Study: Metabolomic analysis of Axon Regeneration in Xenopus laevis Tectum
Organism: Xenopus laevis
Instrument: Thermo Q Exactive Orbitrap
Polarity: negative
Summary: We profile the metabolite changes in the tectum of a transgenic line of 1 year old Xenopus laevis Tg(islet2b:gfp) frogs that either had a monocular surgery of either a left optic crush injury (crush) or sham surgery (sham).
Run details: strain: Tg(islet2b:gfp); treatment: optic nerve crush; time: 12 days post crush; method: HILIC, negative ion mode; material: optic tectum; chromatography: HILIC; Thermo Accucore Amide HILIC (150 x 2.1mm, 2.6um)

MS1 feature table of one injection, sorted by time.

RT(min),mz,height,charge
1.48,144.9909,3.4e4,-
1.48,298.9433,3.4e4,-
1.48,178.8798,3.4e4,-
1.48,255.8223,3.4e4,-
1.48,209.8335,3.3e4,-
1.48,125.8981,3.3e4,-
1.48,257.8195,3.2e4,-
1.48,118.0036,3.1e4,-
1.48,258.9849,3.0e4,-
1.48,300.0969,3.0e4,-
1.48,144.8940,3.0e4,-
1.48,177.8649,3.0e4,-
1.48,246.8052,3.0e4,-
1.48,336.0782,3.0e4,1
1.48,230.7663,2.9e4,-
1.48,250.1117,2.9e4,-
1.48,82.9529,2.9e4,-
1.48,206.0125,2.8e4,-
1.48,235.9261,2.8e4,-
1.48,194.9881,2.8e4,-
1.48,258.9161,2.7e4,-
1.48,232.7640,2.7e4,-
1.48,102.9557,2.6e4,-
1.48,236.0960,2.6e4,-
1.48,196.9466,2.5e4,-
1.48,325.1847,2.3e4,-
1.48,234.7616,2.3e4,-
1.48,232.1091,2.3e4,-
1.48,152.9247,2.2e4,-
1.48,144.8927,2.1e4,-
1.48,222.0802,2.1e4,-
1.48,260.1407,2.0e4,-
1.48,248.8872,2.0e4,-
1.48,246.1249,2.0e4,-
1.48,228.9940,1.9e4,-
1.48,98.9057,1.9e4,-
1.48,220.8141,1.9e4,-
1.48,179.8619,1.8e4,-
1.48,594.3226,1.8e4,1
1.48,314.1127,1.8e4,-
1.48,314.7293,1.8e4,1
1.48,146.9651,1.8e4,-
1.48,218.8170,1.8e4,-
1.48,229.7909,1.7e4,-
1.48,192.9285,1.7e4,-
1.48,384.9360,1.7e4,-
1.48,264.9348,1.6e4,-
1.48,169.8733,1.6e4,-
1.48,277.1309,1.6e4,-
1.48,332.9225,1.4e4,-
1.48,321.1032,1.4e4,-
1.48,210.8837,1.4e4,-
1.48,249.0995,1.3e4,-
1.48,203.7988,1.3e4,-
1.48,127.8963,1.3e4,-
1.48,311.1690,1.3e4,-
1.48,108.9345,1.2e4,-
1.48,287.0782,1.2e4,-
1.48,267.7484,1.2e4,-
1.48,146.8910,1.2e4,-
1.48,209.0614,1.2e4,-
1.48,121.0034,1.1e4,-
1.48,279.0562,1.0e4,-
1.48,181.8603,1.0e4,-
1.48,126.9349,1.0e4,-
1.48,339.2002,9.9e3,-
1.48,182.9880,9.7e3,-
1.48,225.8972,9.6e3,-
1.48,231.0710,9.5e3,-
1.48,100.9027,9.5e3,-
1.48,263.1153,9.0e3,-
1.48,224.0772,9.0e3,-
1.48,168.8749,8.8e3,-
1.48,117.0183,8.5e3,-
1.48,100.9038,8.5e3,-
1.48,135.0749,7.8e3,-
1.48,252.1090,7.7e3,-
1.48,368.0843,7.5e3,-
1.48,154.9228,7.1e3,-
1.48,231.8293,6.9e3,-
1.48,264.1357,6.8e3,-
1.48,238.0930,6.4e3,-
1.48,215.8684,6.3e3,-
1.48,241.7580,6.2e3,-
1.48,239.7604,5.8e3,-
1.48,87.7110,5.7e3,-
1.48,159.8663,5.5e3,-
1.48,212.8818,5.5e3,-
1.48,318.0875,5.3e3,-
1.48,287.1517,4.9e3,-
1.48,312.1724,4.7e3,-
1.48,87.7140,4.5e3,-
1.48,273.8276,4.3e3,-
1.48,94.0034,4.3e3,-
1.48,87.7093,4.2e3,-
1.48,233.8275,4.2e3,-
1.50,87.7099,4.4e3,-
1.51,352.0729,3.0e4,1
1.51,148.9516,2.1e4,-
1.51,224.9826,1.7e4,-
1.56,194.8552,5.2e3,-
1.58,307.9611,7.9e4,1
1.58,92.0058,7.9e4,-
1.58,186.1032,6.8e4,1
1.58,157.8704,6.8e4,-
1.58,386.0751,6.1e4,1
1.58,180.8991,6.0e4,-
1.58,159.8687,6.0e4,-
1.58,381.1607,5.4e4,1
1.58,170.8702,5.3e4,-
1.58,207.8364,5.2e4,-
1.58,105.9593,5.1e4,-
1.58,205.8394,5.0e4,-
1.58,180.9725,5.0e4,-
1.58,193.8152,4.9e4,-
1.58,142.8958,4.9e4,-
1.58,191.0000,4.3e4,-
1.58,178.8149,4.2e4,-
1.58,158.8460,4.0e4,-
1.58,138.0047,4.0e4,-
1.58,128.9586,3.8e4,-
1.58,107.9927,3.7e4,-
1.58,172.8673,3.6e4,-
1.58,125.8992,3.6e4,-
1.58,93.0068,3.6e4,-
1.58,148.0066,3.4e4,-
1.58,244.8069,3.0e4,-
1.58,167.8360,2.9e4,-
1.58,312.7315,2.9e4,-
1.58,178.8798,2.7e4,-
1.58,176.8168,2.7e4,-
1.58,194.9881,2.6e4,-
1.58,246.8051,2.6e4,-
1.58,118.0036,2.3e4,-
1.58,328.1283,2.3e4,-
1.58,248.9607,2.3e4,-
1.58,169.8328,2.2e4,-
1.58,129.9749,2.1e4,-
1.58,166.8326,2.1e4,-
1.58,298.9433,2.1e4,-
1.58,182.8962,2.0e4,-
1.58,256.0497,2.0e4,-
1.58,206.0126,1.8e4,-
1.58,191.8547,1.8e4,-
1.58,310.7336,1.7e4,-
1.58,144.8940,1.7e4,-
1.58,82.9529,1.6e4,-
1.58,209.8335,1.6e4,-
1.58,260.1408,1.6e4,-
1.58,214.8798,1.5e4,-
1.58,190.0036,1.5e4,-
1.58,314.1126,1.4e4,-
1.58,418.0813,1.4e4,1
1.58,236.0960,1.4e4,-
1.58,144.8927,1.3e4,-
1.58,257.8195,1.3e4,-
1.58,258.9162,1.3e4,-
1.58,316.9482,1.3e4,-
1.58,250.1118,1.3e4,1
1.58,196.9466,1.2e4,-
1.58,222.0802,1.2e4,-
1.58,232.1092,1.2e4,-
1.58,158.8701,1.2e4,-
1.58,264.9348,1.2e4,-
1.58,126.8800,1.1e4,-
1.58,218.8169,1.1e4,-
1.58,152.9246,1.1e4,-
1.58,220.8141,1.1e4,-
1.58,185.8653,1.0e4,-
1.58,210.8837,1.0e4,-
1.58,100.9038,9.6e3,-
1.58,121.0033,9.5e3,-
1.58,248.8025,8.3e3,-
1.58,231.8292,8.2e3,-
1.58,267.7483,8.1e3,-
1.58,249.0994,7.7e3,-
1.58,238.8583,7.4e3,-
1.58,321.1031,7.4e3,-
1.58,595.3262,7.0e3,-
1.58,188.9327,7.0e3,-
1.58,108.9345,6.9e3,-
1.58,263.1153,6.7e3,-
1.58,146.8911,6.7e3,-
1.58,277.1309,6.6e3,-
1.58,118.0136,6.6e3,-
1.58,241.7579,5.6e3,-
1.58,84.9500,5.2e3,-
1.58,154.9228,4.4e3,-
1.58,165.9022,4.3e3,-
1.58,162.8654,4.3e3,-
1.60,200.1190,5.2e4,1
1.60,391.1895,4.5e4,1
1.60,173.0845,3.4e4,-
1.60,135.9701,3.0e4,-
1.60,125.8981,3.0e4,-
1.60,146.9378,2.6e4,-
1.60,345.1837,2.0e4,-
1.60,189.9312,2.0e4,-
1.60,300.0969,1.7e4,-
1.60,186.0015,1.5e4,-
1.60,232.7638,1.2e4,-
1.60,255.8223,1.2e4,-
1.60,234.7617,1.1e4,-
1.60,231.9317,1.1e4,-
1.60,246.1249,9.4e3,-
1.60,316.7268,9.1e3,-
1.60,203.7988,8.9e3,-
1.60,179.9023,8.5e3,-
1.60,248.8872,7.4e3,-
1.60,258.0468,7.2e3,-
1.60,231.0709,7.0e3,-
1.60,219.0904,6.2e3,-
1.62,224.9825,1.8e4,-
1.63,138.8592,4.5e4,-
1.63,186.1031,3.1e4,1
1.63,148.9517,2.3e4,-
1.63,84.9894,1.6e4,-
1.69,169.8335,1.5e4,-
1.72,173.0845,7.3e4,-
1.72,159.8687,6.7e4,-
1.72,156.0559,2.2e4,-
1.72,135.9700,2.2e4,-
1.72,224.8033,2.2e4,-
1.72,232.7640,1.7e4,-
1.72,214.8327,4.9e3,-
1.72,236.7590,4.6e3,-
1.77,227.7937,7.7e4,-
1.77,180.8990,5.9e4,-
1.77,105.9592,5.5e4,-
1.77,314.7294,2.8e4,-
1.77,128.9585,2.8e4,-
1.77,246.8051,2.7e4,-
1.77,310.7336,2.1e4,-
1.77,230.7663,1.7e4,-
1.77,248.9605,1.6e4,-
1.77,158.8699,1.6e4,-
1.77,229.7909,1.2e4,-
1.77,234.7613,1.1e4,-
1.77,267.7484,9.9e3,-
1.77,187.8938,8.7e3,-
1.77,265.7503,7.3e3,-
1.77,348.0106,6.4e3,-
1.77,100.9027,6.2e3,-
1.77,172.0629,5.7e3,-
1.77,172.1098,5.2e3,-
1.79,142.8957,5.7e4,-
1.79,125.8992,5.6e4,1
1.79,178.8149,5.2e4,-
1.79,172.8672,5.0e4,-
1.79,107.9927,4.9e4,-
1.79,146.9378,4.8e4,-
1.79,186.0014,3.9e4,-
1.79,125.8981,3.9e4,1
1.79,176.8167,3.9e4,-
1.79,309.9586,3.9e4,-
1.79,191.8546,3.3e4,-
1.79,244.8068,3.1e4,-
1.79,182.8961,3.0e4,-
1.79,189.9310,2.8e4,-
1.79,185.8652,2.5e4,-
1.79,235.9261,2.5e4,-
1.79,214.8797,2.2e4,-
1.79,126.8800,2.2e4,-
1.79,144.8940,2.1e4,-
1.79,144.8927,2.0e4,-
1.79,231.9316,1.8e4,-
1.79,264.9347,1.7e4,-
1.79,180.8130,1.6e4,-
1.79,152.9246,1.6e4,-
1.79,326.8302,1.5e4,-
1.79,190.0036,1.5e4,-
1.79,128.8771,1.5e4,-
1.79,188.9326,1.5e4,-
1.79,179.9022,1.4e4,-
1.79,258.9161,1.4e4,-
1.79,219.0904,1.4e4,-
1.79,146.9650,1.2e4,-
1.79,182.9880,1.2e4,-
1.79,248.8873,1.1e4,-
1.79,146.9075,1.1e4,-
1.79,248.8026,9.3e3,-
1.79,224.8267,8.8e3,-
1.79,146.8910,8.8e3,-
1.79,269.7461,8.8e3,-
1.79,139.8960,8.7e3,-
1.79,287.1516,8.4e3,-
1.79,192.9284,8.0e3,-
1.79,165.9022,7.8e3,-
1.79,225.8972,7.7e3,-
1.79,215.8683,7.4e3,-
1.79,350.0080,7.0e3,-
1.79,143.8642,6.9e3,-
1.79,181.8602,6.8e3,-
1.79,240.8553,6.6e3,-
1.79,316.8015,6.6e3,-
1.79,789.4404,6.5e3,-
1.79,131.0351,6.3e3,-
1.79,222.8296,6.3e3,-
1.79,211.0585,5.9e3,-
1.79,115.0026,5.8e3,-
1.81,158.8459,7.9e4,-
1.81,191.0000,7.5e4,-
1.81,256.0496,7.2e4,1
1.81,178.8798,6.9e4,-
1.81,148.0065,6.9e4,-
1.81,345.1836,6.7e4,1
1.81,68.9944,6.6e4,-
1.81,168.9886,6.0e4,-
1.81,138.0046,6.0e4,-
1.81,180.9725,5.8e4,-
1.81,135.9700,5.6e4,-
1.81,328.1281,5.1e4,1
1.81,144.9909,5.0e4,-
1.81,257.8193,4.5e4,-
1.81,255.8223,4.4e4,-
1.81,260.1407,4.4e4,1
1.81,258.9849,4.3e4,-
1.81,246.1248,4.1e4,-
1.81,336.0781,4.0e4,-
1.81,300.0968,4.0e4,1
1.81,232.1090,4.0e4,-
1.81,250.1117,3.7e4,1
1.81,118.0036,3.7e4,-
1.81,82.9529,3.7e4,-
1.81,206.0125,3.6e4,-
1.81,180.8780,3.5e4,-
1.81,594.3226,3.4e4,1
1.81,209.8334,3.2e4,-
1.81,129.9748,3.1e4,-
1.81,314.1126,3.0e4,-
1.81,222.0801,2.9e4,-
1.81,418.0813,2.8e4,-
1.81,236.0959,2.7e4,-
1.81,220.8140,2.7e4,-
1.81,228.9940,2.6e4,-
1.81,294.9824,2.5e4,-
1.81,218.8169,2.4e4,-
1.81,433.2363,2.4e4,-
1.81,231.0708,2.4e4,-
1.81,203.7987,2.2e4,-
1.81,102.9557,2.2e4,-
1.81,259.0012,2.0e4,-
1.81,321.1030,1.9e4,-
1.81,277.1308,1.9e4,-
1.81,287.0781,1.9e4,-
1.81,259.8164,1.9e4,-
1.81,249.0994,1.9e4,-
1.81,264.1356,1.8e4,-
1.81,121.0033,1.8e4,-
1.81,98.9056,1.7e4,-
1.81,316.9481,1.7e4,-
1.81,325.1846,1.6e4,-
1.81,423.2075,1.6e4,-
1.81,180.8116,1.6e4,-
1.81,263.1152,1.6e4,-
1.81,196.9465,1.4e4,-
1.81,174.8642,1.3e4,-
1.81,118.0135,1.3e4,-
1.81,208.9876,1.3e4,-
1.81,87.7160,1.3e4,-
1.81,408.1794,1.3e4,-
1.81,332.9222,1.2e4,-
1.81,311.1689,1.2e4,-
1.81,224.0772,1.1e4,-
1.81,238.8582,1.1e4,-
1.81,368.0842,1.1e4,-
1.81,241.7578,1.1e4,-
1.81,236.0807,1.0e4,-
1.81,419.2206,1.0e4,-
1.81,318.0874,1.0e4,-
1.81,180.9888,1.0e4,-
1.81,311.9558,9.7e3,-
1.81,117.0183,9.6e3,-
1.81,126.9349,9.4e3,-
1.81,312.9731,9.4e3,-
1.81,135.0748,9.3e3,-
1.81,238.0930,9.2e3,-
1.81,265.1482,9.2e3,-
1.81,239.7604,9.1e3,-
1.81,87.7136,9.1e3,-
1.81,87.7179,9.0e3,-
1.81,84.9499,9.0e3,-
1.81,243.7553,8.9e3,-
1.81,409.1919,8.6e3,-
1.81,91.8759,8.6e3,-
1.81,222.8111,8.2e3,-
1.81,179.8633,8.1e3,-
1.81,279.0561,8.0e3,-
1.81,108.9345,8.0e3,-
1.81,87.7152,7.9e3,-
1.81,141.8672,7.8e3,-
1.81,339.2002,7.1e3,-
1.81,518.0750,7.0e3,-
1.81,128.9319,6.7e3,-
1.81,183.9197,6.6e3,-
1.81,173.8283,6.2e3,-
1.81,130.9915,5.9e3,-
1.81,438.2435,5.9e3,-
1.81,332.1233,5.6e3,-
1.81,169.8733,5.5e3,-
